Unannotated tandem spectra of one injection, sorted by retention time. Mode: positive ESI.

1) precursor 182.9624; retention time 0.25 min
58.0659 5
68.0630 4
80.9003 6
85.0284 5
109.0752 5
113.9642 6
134.9989 38
136.0003 6
140.9609 10
143.0188 10
153.0092 24
157.9753 9
158.9721 100
162.9937 54
163.9944 10
172.9775 12
176.9826 93
179.9913 5
180.0075 5

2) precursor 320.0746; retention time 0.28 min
112.8957 22
114.8928 16
122.9243 34
128.0706 37
158.0808 14
220.8989 12
229.1184 66
292.8998 14
313.2052 12
320.0735 100

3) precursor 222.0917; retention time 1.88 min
58.9399 6
72.0398 6
167.1937 8
199.9965 9
222.0922 100

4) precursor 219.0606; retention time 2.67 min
55.0546 6
67.9977 5
156.0742 10
161.0604 5
172.9523 6
175.0749 9
178.9401 5
187.1742 7
201.0495 7
209.0761 6
213.2368 5
219.0612 100

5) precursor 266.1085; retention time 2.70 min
123.0442 16
188.8044 10
248.9924 10
266.1089 100

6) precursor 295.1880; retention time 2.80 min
65.0641 5
99.0442 6
112.0091 5
169.8179 7
237.1094 10
278.1748 8
295.1883 100

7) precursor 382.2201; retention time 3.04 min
54.9308 4
57.9088 4
66.9006 4
113.0945 5
113.9073 5
125.1598 5
382.2213 100

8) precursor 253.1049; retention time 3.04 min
59.0888 6
72.9806 8
77.0755 6
82.9762 7
107.0490 14
147.0414 7
206.1533 53
207.1569 15
219.2137 7
234.1489 39
253.1056 100

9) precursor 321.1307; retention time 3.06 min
77.0914 5
85.0404 5
208.1100 5
258.7342 6
299.1167 7
302.1743 6
321.1308 100

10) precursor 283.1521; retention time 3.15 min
107.0491 12
123.0432 6
145.0652 6
209.0965 6
219.0803 7
232.8341 6
237.0919 26
253.1919 5
261.0422 21
264.1606 7
265.0876 8
265.1428 7
275.0460 5
283.1519 100

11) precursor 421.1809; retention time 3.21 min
55.0548 2
67.0544 3
92.0053 2
97.1011 2
107.0856 2
125.0958 5
189.1119 5
211.0939 2
215.0660 2
223.0916 2
233.0763 100
234.0797 4
249.0908 2
251.0884 10
337.1567 3
339.1731 4
355.1703 4
365.1534 3
373.1823 2
377.1467 3
383.1649 36
384.1650 3
401.1752 20

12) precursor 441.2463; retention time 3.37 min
63.0287 7
144.1018 14
153.1247 7
334.0920 8
335.1906 8
424.2672 9
441.2448 100

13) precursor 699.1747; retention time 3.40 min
108.0868 2
134.0205 2
232.9148 2
238.0916 3
249.0436 9
267.0545 3
301.8954 2
307.0619 3
317.1065 5
325.0749 39
326.0786 5
343.0856 43
344.0883 4
361.0959 4
369.0185 4
369.0648 88
370.0695 12
387.0756 100
388.0796 9
410.0929 5
699.1704 3

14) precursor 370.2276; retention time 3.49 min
61.0558 7
84.0809 6
137.0591 7
140.8505 8
263.0675 7
370.2275 100

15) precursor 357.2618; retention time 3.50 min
125.0827 7
134.9809 6
137.0579 9
146.0096 7
216.1249 8
311.1766 8
357.2612 100

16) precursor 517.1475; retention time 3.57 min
68.9401 3
83.0098 4
221.9509 4
249.2106 4
460.1394 4
473.1552 13
501.7963 4
517.1477 100

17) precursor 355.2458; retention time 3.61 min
169.9689 5
273.1851 5
286.1885 5
315.0542 5
329.0457 5
355.2455 100

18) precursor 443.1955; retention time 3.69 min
70.8838 1
95.0860 2
160.0968 4
185.0495 2
203.0588 2
223.0639 2
233.9916 2
241.0750 24
242.0788 2
259.0856 100
260.0904 5
277.0961 75
278.1000 5
295.1031 2
302.1975 4
319.3303 2
443.1960 36

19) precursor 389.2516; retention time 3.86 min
64.9889 3
85.0184 4
94.9571 4
189.2117 4
389.2508 100

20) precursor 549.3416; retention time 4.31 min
74.8935 4
83.9672 4
214.8858 4
227.1543 7
299.1757 42
300.1832 100
301.1869 16
395.7415 4
424.2596 8
425.2669 10
549.3421 35

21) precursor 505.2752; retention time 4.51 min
57.9359 3
103.0119 4
123.0428 4
191.8066 3
214.0970 3
220.1249 3
253.1414 6
275.1234 100
276.1269 6
291.1383 4
342.8228 4
467.2578 8
483.0982 4

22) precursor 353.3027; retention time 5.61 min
67.0242 6
95.0850 6
105.0988 7
123.0416 9
278.0159 6
337.0757 7
353.3029 100

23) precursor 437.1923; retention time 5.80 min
96.0347 5
97.9271 5
160.9462 5
168.1527 6
215.8024 7
319.0534 6
393.9823 6
437.1939 100

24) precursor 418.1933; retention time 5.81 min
56.9654 13
128.1348 5
170.9635 13
188.9740 11
258.1516 5
281.1767 7
295.1953 21
299.1880 35
313.2059 11
317.2003 16
359.1561 11
371.7390 4
377.1664 86
395.1774 100
396.1825 11

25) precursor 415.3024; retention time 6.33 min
115.0365 26
119.0855 23
132.9625 5
320.0235 5
397.3080 6
415.3038 100

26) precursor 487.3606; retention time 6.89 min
61.9711 4
92.0878 5
97.8897 5
164.9319 5
195.0284 11
396.2575 6
404.4864 5
487.3613 100

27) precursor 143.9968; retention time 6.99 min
56.9653 9
60.9579 2
62.9295 9
70.0129 15
70.0159 2
79.0181 100
84.9598 27
88.0233 79
90.0200 3
91.0281 3
97.0080 2
97.0284 4
102.9703 5
120.0235 2
120.9648 6
120.9811 3
121.9663 39
122.0194 32
134.0132 2

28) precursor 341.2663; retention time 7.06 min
123.0421 7
209.0781 8
213.8340 7
341.2659 100

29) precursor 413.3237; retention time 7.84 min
50.0202 6
64.9780 7
94.0030 6
103.0611 6
128.1170 6
134.0480 7
413.3237 100

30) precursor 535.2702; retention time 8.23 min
90.0486 7
125.9739 6
435.2573 14
507.2729 9
535.2693 100

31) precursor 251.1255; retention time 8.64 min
193.0836 98
251.1257 100

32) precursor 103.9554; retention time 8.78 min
58.0656 20
62.9295 100
63.0104 6

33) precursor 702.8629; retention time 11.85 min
70.0427 4
84.9393 3
90.9766 44
146.0685 3
158.9642 58
226.9516 100
273.7433 3
294.9387 6
362.9250 18

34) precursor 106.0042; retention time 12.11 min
56.9653 10
60.9870 8
64.9277 35
64.9552 2
65.9408 20
78.9973 18
97.0077 100
99.0034 15
100.9989 2
101.9619 1

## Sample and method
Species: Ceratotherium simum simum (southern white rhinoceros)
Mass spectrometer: Q Exactive
Run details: health: healthy; sex: female; latitude and longitude as deposited: 32.88 N, 117.23 W; method: C18 reverse phase, positive ESI, Q Exactive; material: feces; extract: methanol-water (1:1); setting: zoo
Study: SD Zoo - Rhino fecal samples 2019
Tags: Rhino, fecal
